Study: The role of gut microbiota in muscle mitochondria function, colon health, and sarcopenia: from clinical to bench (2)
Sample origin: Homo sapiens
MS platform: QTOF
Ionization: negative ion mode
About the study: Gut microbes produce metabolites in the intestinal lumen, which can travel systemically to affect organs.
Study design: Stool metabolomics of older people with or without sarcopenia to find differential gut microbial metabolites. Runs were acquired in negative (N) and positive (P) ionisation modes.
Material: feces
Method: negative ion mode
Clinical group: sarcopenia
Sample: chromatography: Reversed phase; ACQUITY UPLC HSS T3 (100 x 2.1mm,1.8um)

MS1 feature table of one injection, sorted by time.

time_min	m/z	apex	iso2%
4.37	165.912	3.7e2	-
4.37	345.228	3.4e2	-
4.38	265.108	9.1e2	-
4.38	222.831	5.9e2	-
4.38	475.231	4.7e2	-
4.38	303.135	4.2e2	-
4.38	198.907	4.0e2	-
4.38	534.196	2.8e2	-
4.38	335.161	8.1e2	-
4.38	253.827	3.7e2	-
4.39	520.229	6.1e2	-
4.40	280.987	1.2e3	-
4.40	232.984	6.3e2	-
4.40	341.985	4.1e2	-
4.40	443.825	3.2e2	-
4.41	248.979	1.4e3	-
4.41	269.045	1.3e3	-
4.41	323.975	1.1e3	-
4.41	343.212	1.0e3	-
4.41	441.828	8.3e2	-
4.41	349.935	7.9e2	-
4.41	439.831	7.3e2	-
4.41	313.959	6.4e2	-
4.41	273.169	5.7e2	-
4.41	466.290	4.5e2	-
4.42	311.962	1.0e3	-
4.42	347.938	7.5e2	-
4.42	277.969	7.3e2	-
4.42	209.080	7.2e2	-
4.42	493.243	4.8e2	-
4.42	173.082	4.3e2	-
4.42	194.987	3.6e2	-
4.43	581.226	6.1e2	-
4.43	468.249	3.3e2	-
4.43	566.186	4.3e2	-
4.44	392.097	1.4e3	-
4.44	359.076	1.2e3	-
4.44	136.077	9.9e2	-
4.44	400.172	7.7e2	-
4.44	414.187	7.7e2	-
4.44	453.144	4.6e2	-
4.45	351.191	1.2e3	-
4.45	387.168	6.8e2	-
4.45	365.079	5.7e2	-
4.45	427.070	5.5e2	-
4.45	351.084	5.3e2	-
4.45	281.247	3.5e2	-
4.45	275.177	3.5e2	-
4.46	322.130	6.2e2	-
4.46	414.078	4.0e2	-
4.46	119.037	3.8e2	-
4.46	422.071	3.3e2	-
4.47	257.166	5.3e2	-
4.48	353.170	6.3e2	-
4.48	146.058	4.4e2	-
4.48	289.163	3.1e2	-
4.48	363.941	3.0e2	-
4.48	187.861	2.4e2	-
4.48	317.141	1.0e3	-
4.48	472.985	9.4e2	-
4.48	220.114	9.0e2	-
4.48	474.982	8.6e2	-
4.48	379.186	6.8e2	-
4.48	280.124	6.6e2	-
4.48	353.115	6.6e2	-
4.48	229.108	5.3e2	-
4.48	203.129	5.1e2	-
4.48	99.009	4.1e2	-
4.48	476.979	3.0e2	-
4.48	168.887	2.8e2	-
4.49	380.135	1.2e3	-
4.49	534.197	1.1e3	-
4.49	197.903	4.4e2	-
4.49	173.013	3.2e2	-
4.49	145.862	2.7e2	-
4.50	471.201	1.1e3	-
4.50	241.144	1.1e3	-
4.50	469.276	5.5e2	-
4.50	437.008	3.9e2	-
4.50	241.106	3.0e2	-
4.51	507.177	8.3e2	-
4.51	245.895	3.3e2	-
4.52	184.097	1.2e3	-
4.52	375.141	8.5e2	-
4.52	136.077	7.2e2	-
4.52	397.123	4.7e2	-
4.52	243.898	4.5e2	-
4.52	170.884	3.2e2	-
4.53	373.153	9.5e2	-
4.53	87.045	5.8e2	-
4.53	370.103	3.0e2	-
4.53	503.240	8.2e2	-
4.53	201.113	3.7e2	-
4.53	565.230	3.5e2	-
4.53	505.237	3.0e2	-
4.54	223.841	7.1e2	-
4.54	283.967	6.8e2	-
4.54	166.865	4.7e2	-
4.54	187.861	3.0e2	-
4.55	201.834	9.1e2	-
